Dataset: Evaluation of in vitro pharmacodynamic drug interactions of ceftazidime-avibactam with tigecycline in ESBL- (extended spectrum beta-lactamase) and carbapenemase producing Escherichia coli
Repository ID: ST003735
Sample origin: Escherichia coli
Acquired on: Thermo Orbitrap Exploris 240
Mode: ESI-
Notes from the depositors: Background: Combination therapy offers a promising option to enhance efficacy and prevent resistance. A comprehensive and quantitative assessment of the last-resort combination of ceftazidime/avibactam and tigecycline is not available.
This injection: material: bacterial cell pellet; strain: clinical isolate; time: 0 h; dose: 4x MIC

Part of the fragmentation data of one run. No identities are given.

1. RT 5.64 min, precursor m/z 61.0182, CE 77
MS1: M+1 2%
61.018 100

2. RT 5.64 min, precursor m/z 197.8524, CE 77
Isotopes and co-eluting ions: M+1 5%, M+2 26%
45.994 5, 61.988 100, 197.852 3

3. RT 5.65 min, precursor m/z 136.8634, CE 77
136.863 1, 137.069 1, 137.077 1, 137.083 1, 137.105 100, 137.133 1

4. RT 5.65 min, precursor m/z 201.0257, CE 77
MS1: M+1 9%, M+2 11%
59.014 100, 61.988 5, 157.036 4, 201.026 4

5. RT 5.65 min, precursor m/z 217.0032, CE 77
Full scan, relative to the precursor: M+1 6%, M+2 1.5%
59.014 100, 97.341 2, 174.993 35, 206.297 2, 217.003 15

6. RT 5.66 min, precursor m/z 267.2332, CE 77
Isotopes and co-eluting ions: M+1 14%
250.058 4, 267.233 100

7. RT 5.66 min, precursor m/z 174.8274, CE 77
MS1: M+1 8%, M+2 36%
66.646 8, 90.578 8, 109.939 8, 174.829 100

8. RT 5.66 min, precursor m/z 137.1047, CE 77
136.863 1, 137.077 1, 137.105 100, 137.126 1

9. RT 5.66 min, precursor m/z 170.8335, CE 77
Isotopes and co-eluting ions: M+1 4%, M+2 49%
61.823 4, 68.760 3, 78.155 3, 116.245 3, 170.834 100

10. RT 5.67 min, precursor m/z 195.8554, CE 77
45.994 4, 61.988 100, 195.856 2

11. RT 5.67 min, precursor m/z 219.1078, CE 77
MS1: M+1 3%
59.014 6, 69.937 3, 86.908 3, 137.105 100, 143.124 3, 166.085 3

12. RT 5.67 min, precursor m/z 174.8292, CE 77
57.936 9, 72.944 8, 146.081 8, 174.829 100

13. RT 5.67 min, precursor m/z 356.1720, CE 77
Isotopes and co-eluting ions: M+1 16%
83.695 90, 121.606 89, 327.549 100

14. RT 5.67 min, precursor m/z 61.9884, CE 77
45.994 7, 61.988 100

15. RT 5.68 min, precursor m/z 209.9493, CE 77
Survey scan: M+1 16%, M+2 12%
51.042 2, 61.988 100, 71.020 2, 142.031 2, 209.949 14

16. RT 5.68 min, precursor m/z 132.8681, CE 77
41.695 2, 44.158 2, 51.509 2, 59.669 2, 132.868 100

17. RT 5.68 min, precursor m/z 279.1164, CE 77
59.014 16, 137.105 100, 237.107 11, 279.116 13

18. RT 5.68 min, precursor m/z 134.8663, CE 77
99.926 3, 134.866 100

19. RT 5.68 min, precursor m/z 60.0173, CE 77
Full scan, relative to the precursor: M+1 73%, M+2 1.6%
60.017 100

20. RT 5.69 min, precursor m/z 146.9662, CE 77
45.994 4, 61.988 100

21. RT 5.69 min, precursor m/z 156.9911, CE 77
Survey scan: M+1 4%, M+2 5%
40.411 8, 41.613 8, 49.684 9, 50.437 8, 53.003 9, 56.326 8
59.014 100, 64.767 7, 128.611 9

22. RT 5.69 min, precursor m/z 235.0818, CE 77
59.014 38, 127.894 6, 137.105 100

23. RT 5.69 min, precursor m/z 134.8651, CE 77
46.056 2, 92.026 2, 99.926 3, 134.866 100

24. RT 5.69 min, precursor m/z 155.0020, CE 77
41.999 22, 106.959 8, 111.020 100

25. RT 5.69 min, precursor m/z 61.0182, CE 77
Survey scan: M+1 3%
61.018 100

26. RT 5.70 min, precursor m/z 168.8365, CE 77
46.282 4, 49.146 4, 56.344 3, 80.224 4, 105.838 4, 113.380 4
114.042 4, 148.259 5, 168.837 100

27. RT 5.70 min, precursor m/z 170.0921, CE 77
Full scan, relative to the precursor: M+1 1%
72.009 54, 83.028 7, 109.076 20, 153.065 100, 170.092 47

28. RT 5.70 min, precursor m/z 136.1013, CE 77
73.833 2, 88.659 2, 115.421 2, 136.101 100

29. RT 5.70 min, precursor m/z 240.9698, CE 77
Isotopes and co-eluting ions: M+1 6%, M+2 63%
59.014 100, 87.899 10, 126.071 9, 174.789 10

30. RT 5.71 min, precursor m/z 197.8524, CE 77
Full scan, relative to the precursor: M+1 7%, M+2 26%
45.994 3, 61.988 100, 197.853 4
